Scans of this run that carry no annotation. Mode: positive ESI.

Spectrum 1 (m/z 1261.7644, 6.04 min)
{"msms": [[126.054, 7], [138.055, 7], [144.064, 6], [168.068, 5], [186.076, 44], [187.080, 5], [204.087, 71], [205.091, 7], [366.140, 100], [367.141, 20], [368.146, 4], [528.194, 4], [554.513, 4], [572.523, 8], [573.522, 3]]}

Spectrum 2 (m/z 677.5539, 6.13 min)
{"msms": [[124.997, 6], [125.094, 7], [140.073, 6], [160.992, 6], [184.074, 100], [184.154, 7], [184.894, 5], [185.077, 13], [219.217, 6], [251.139, 6], [265.139, 6], [282.279, 6], [287.161, 7], [291.231, 6], [295.112, 6], [319.220, 5], [333.145, 6], [379.201, 6], [439.197, 9], [495.265, 21], [551.323, 20], [552.339, 6], [575.325, 5], [607.318, 5], [607.392, 7], [608.390, 9], [663.399, 8], [663.463, 10]]}

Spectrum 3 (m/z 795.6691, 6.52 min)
{"msms": [[126.016, 6], [132.071, 6], [133.077, 5], [146.984, 5], [184.073, 35], [185.065, 5], [187.098, 7], [197.043, 5], [247.210, 5], [253.255, 5], [275.161, 6], [293.216, 9], [297.179, 5], [301.205, 5], [353.234, 8], [356.314, 8], [364.206, 6], [389.095, 5], [393.329, 5], [409.327, 100], [410.333, 41], [411.339, 7], [479.238, 9], [483.313, 7], [758.361, 5], [778.462, 5], [792.603, 5], [793.495, 7]]}

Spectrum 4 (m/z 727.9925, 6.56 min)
{"msms": [[86.095, 11], [115.071, 4], [117.096, 5], [125.098, 5], [133.103, 4], [137.137, 4], [146.980, 9], [184.048, 4], [184.074, 100], [185.068, 4], [203.130, 5], [257.223, 4], [266.285, 4], [274.079, 4], [337.258, 5], [419.240, 4], [441.233, 5], [462.054, 4], [485.344, 4], [508.336, 5], [604.102, 4], [631.136, 4], [670.220, 5], [685.429, 9], [686.446, 12], [702.412, 4]]}

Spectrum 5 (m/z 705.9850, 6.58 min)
{"msms": [[93.070, 8], [125.000, 7], [130.094, 7], [133.083, 7], [135.118, 6], [136.053, 6], [177.113, 4], [183.981, 7], [184.074, 100], [185.078, 15], [233.178, 6], [261.166, 6], [261.221, 6], [279.226, 6], [283.173, 8], [293.310, 6], [300.146, 4], [339.174, 7], [340.201, 6], [396.230, 7], [455.328, 6], [594.353, 6], [651.540, 6], [685.439, 4], [702.500, 5], [703.484, 7]]}

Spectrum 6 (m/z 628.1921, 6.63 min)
{"msms": [[167.055, 26], [207.027, 8], [223.063, 73], [224.063, 13], [225.044, 50], [226.044, 14], [267.000, 12], [281.053, 16], [285.011, 37], [286.011, 10], [287.011, 13], [297.083, 11], [299.061, 70], [300.062, 12], [301.061, 8], [303.021, 19], [304.024, 9], [341.021, 13], [355.069, 100], [356.071, 31], [357.065, 22], [359.029, 36], [360.032, 13], [361.027, 9], [371.101, 22], [372.102, 12], [373.082, 16], [429.086, 9]]}

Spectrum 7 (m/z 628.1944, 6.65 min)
{"msms": [[167.058, 27], [223.064, 84], [224.063, 23], [225.045, 53], [226.044, 15], [264.265, 10], [266.994, 17], [268.002, 11], [281.051, 17], [282.054, 12], [282.302, 13], [285.012, 25], [286.009, 27], [287.010, 16], [297.082, 16], [299.062, 59], [300.064, 16], [303.023, 25], [308.296, 12], [331.105, 15], [341.021, 20], [355.070, 100], [356.071, 41], [357.070, 21], [359.028, 42], [360.026, 15], [373.079, 11], [429.083, 10]]}

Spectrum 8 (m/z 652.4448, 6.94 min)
{"msms": [[162.097, 6], [178.123, 4], [218.154, 100], [219.159, 17], [435.300, 75], [436.302, 29], [437.303, 8], [636.418, 3], [649.433, 3]]}

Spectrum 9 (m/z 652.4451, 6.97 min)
{"msms": [[97.101, 10], [115.082, 9], [148.087, 10], [176.108, 8], [178.130, 11], [218.154, 100], [219.157, 35], [220.166, 6], [242.152, 8], [258.178, 7], [264.271, 7], [265.281, 7], [283.156, 8], [312.282, 8], [333.217, 5], [374.732, 10], [394.302, 8], [424.352, 9], [435.239, 10], [435.299, 92], [436.305, 36], [437.302, 8], [583.379, 9], [608.425, 6], [649.452, 5], [650.439, 11]]}

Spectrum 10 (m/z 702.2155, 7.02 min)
{"msms": [[149.045, 13], [167.054, 32], [168.058, 18], [184.073, 50], [223.064, 72], [225.043, 32], [226.039, 12], [281.050, 18], [285.008, 46], [297.084, 25], [299.059, 78], [300.065, 12], [301.059, 20], [302.063, 12], [303.020, 15], [355.069, 100], [356.069, 57], [357.069, 13], [359.029, 55], [360.026, 36], [371.102, 29], [373.081, 20], [374.083, 13], [375.079, 19], [429.088, 38], [445.127, 21], [446.118, 15], [645.365, 17]]}

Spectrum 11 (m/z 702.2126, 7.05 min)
{"msms": [[167.055, 16], [184.074, 9], [223.064, 49], [224.065, 10], [225.043, 33], [226.043, 8], [266.997, 10], [281.052, 15], [285.009, 29], [286.009, 12], [297.084, 11], [299.061, 64], [300.063, 17], [301.059, 9], [303.020, 16], [341.019, 19], [355.070, 100], [356.070, 34], [357.066, 27], [359.028, 56], [360.028, 21], [361.028, 9], [371.100, 20], [373.081, 20], [429.087, 22], [430.088, 9], [431.085, 8], [445.118, 10]]}

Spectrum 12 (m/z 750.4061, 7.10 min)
{"msms": [[95.083, 8], [134.084, 8], [146.982, 7], [151.107, 8], [163.083, 8], [184.073, 11], [193.144, 9], [269.225, 9], [304.074, 10], [347.338, 11], [361.267, 8], [533.352, 10], [545.851, 9], [569.436, 7], [610.536, 10], [682.451, 8], [693.344, 8], [695.351, 8], [697.444, 8], [709.373, 100], [710.384, 42], [711.311, 18], [711.375, 43], [712.363, 9], [734.123, 11], [738.944, 8], [747.511, 11], [747.761, 9]]}

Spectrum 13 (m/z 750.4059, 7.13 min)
{"msms": [[105.072, 6], [122.074, 6], [164.924, 5], [184.073, 13], [199.103, 6], [203.180, 6], [209.120, 6], [255.212, 4], [301.171, 7], [374.227, 5], [430.297, 6], [547.470, 5], [632.413, 6], [679.558, 5], [693.329, 6], [693.435, 3], [709.378, 100], [710.218, 3], [710.307, 6], [710.386, 41], [711.169, 5], [711.380, 52], [711.858, 4], [712.317, 5], [712.378, 7], [713.391, 3], [747.570, 4]]}

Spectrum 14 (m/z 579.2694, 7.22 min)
{"msms": [[117.094, 7], [136.120, 9], [142.939, 22], [142.960, 9], [144.932, 11], [153.094, 7], [161.093, 8], [164.921, 100], [166.924, 8], [183.965, 8], [293.284, 7], [298.181, 7], [361.213, 7], [484.256, 8], [511.284, 5], [525.110, 8]]}

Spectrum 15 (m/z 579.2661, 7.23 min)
{"msms": [[135.114, 8], [142.939, 17], [147.118, 6], [160.949, 19], [164.921, 100], [166.922, 6], [169.098, 7], [182.929, 10], [208.220, 7], [236.246, 9], [275.177, 8], [317.245, 9], [335.246, 7], [399.176, 7], [497.288, 10], [569.965, 8]]}

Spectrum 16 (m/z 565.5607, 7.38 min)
{"msms": [[90.978, 6], [142.937, 5], [157.114, 5], [158.964, 5], [164.921, 15], [201.115, 8], [226.875, 5], [236.239, 4], [247.170, 5], [252.269, 8], [253.268, 5], [264.267, 100], [265.275, 21], [281.294, 5], [282.280, 30], [283.283, 17], [284.273, 5], [292.302, 12], [293.304, 5], [299.308, 17], [309.323, 12], [310.238, 4], [310.309, 46], [311.314, 10], [333.135, 6], [439.202, 4], [563.384, 5], [565.559, 5]]}

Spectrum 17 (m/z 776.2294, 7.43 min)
{"msms": [[146.980, 11], [167.053, 28], [184.077, 14], [223.061, 27], [224.064, 8], [225.043, 9], [281.051, 13], [283.054, 9], [285.007, 16], [297.084, 22], [299.061, 63], [300.062, 25], [303.017, 9], [341.015, 10], [355.068, 100], [356.071, 24], [357.069, 25], [359.029, 51], [359.066, 11], [360.029, 18], [361.024, 17], [371.100, 42], [373.079, 12], [374.081, 8], [429.092, 20], [430.090, 8], [445.121, 13], [447.118, 8]]}

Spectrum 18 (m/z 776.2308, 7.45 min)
{"msms": [[167.055, 19], [223.063, 58], [224.063, 15], [225.046, 22], [266.996, 9], [281.050, 13], [285.011, 32], [297.081, 13], [299.062, 70], [300.064, 21], [301.060, 12], [303.020, 19], [304.023, 9], [341.018, 17], [355.070, 100], [356.071, 33], [357.072, 21], [358.070, 10], [359.029, 73], [360.027, 21], [361.030, 10], [371.100, 25], [372.100, 24], [373.081, 18], [374.088, 14], [429.088, 20], [430.087, 13], [445.120, 14]]}

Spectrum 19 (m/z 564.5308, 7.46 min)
{"msms": [[96.079, 8], [134.095, 6], [158.959, 5], [163.147, 6], [178.895, 12], [200.959, 6], [236.235, 11], [252.271, 25], [253.272, 5], [264.268, 100], [265.269, 30], [280.304, 7], [281.292, 7], [282.189, 6], [282.279, 77], [283.277, 13], [292.300, 11], [292.910, 6], [300.288, 5], [309.324, 8], [310.308, 37], [311.309, 7], [378.205, 6], [516.548, 5], [549.523, 7], [561.404, 8], [561.486, 7], [561.525, 8]]}

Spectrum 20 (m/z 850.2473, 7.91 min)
{"msms": [[146.981, 10], [149.045, 14], [167.053, 19], [223.065, 35], [225.043, 17], [281.051, 15], [285.010, 34], [286.013, 10], [297.083, 25], [298.085, 8], [299.061, 45], [300.059, 12], [303.025, 11], [341.024, 20], [354.997, 11], [355.069, 100], [356.072, 26], [357.059, 21], [359.027, 35], [360.029, 21], [371.103, 46], [373.084, 20], [374.084, 10], [429.086, 16], [430.087, 10], [445.118, 10], [503.106, 8], [597.480, 8]]}

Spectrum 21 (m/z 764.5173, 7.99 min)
{"msms": [[97.099, 7], [101.071, 100], [102.076, 7], [119.092, 5], [120.970, 9], [145.104, 7], [146.989, 6], [158.966, 7], [184.073, 35], [185.075, 17], [191.928, 6], [206.897, 7], [207.898, 5], [218.916, 5], [226.947, 9], [250.251, 5], [259.123, 5], [274.092, 6], [290.084, 6], [392.943, 6], [439.216, 6], [514.352, 5], [601.453, 6], [604.381, 5], [623.503, 6], [624.512, 6], [721.483, 5], [764.524, 11]]}

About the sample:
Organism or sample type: Mus musculus
Mass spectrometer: impact
Genotype: ApoE knockout
Material: feces
Study: ApoE-Knockout Mice Hypoxia Antibiotics
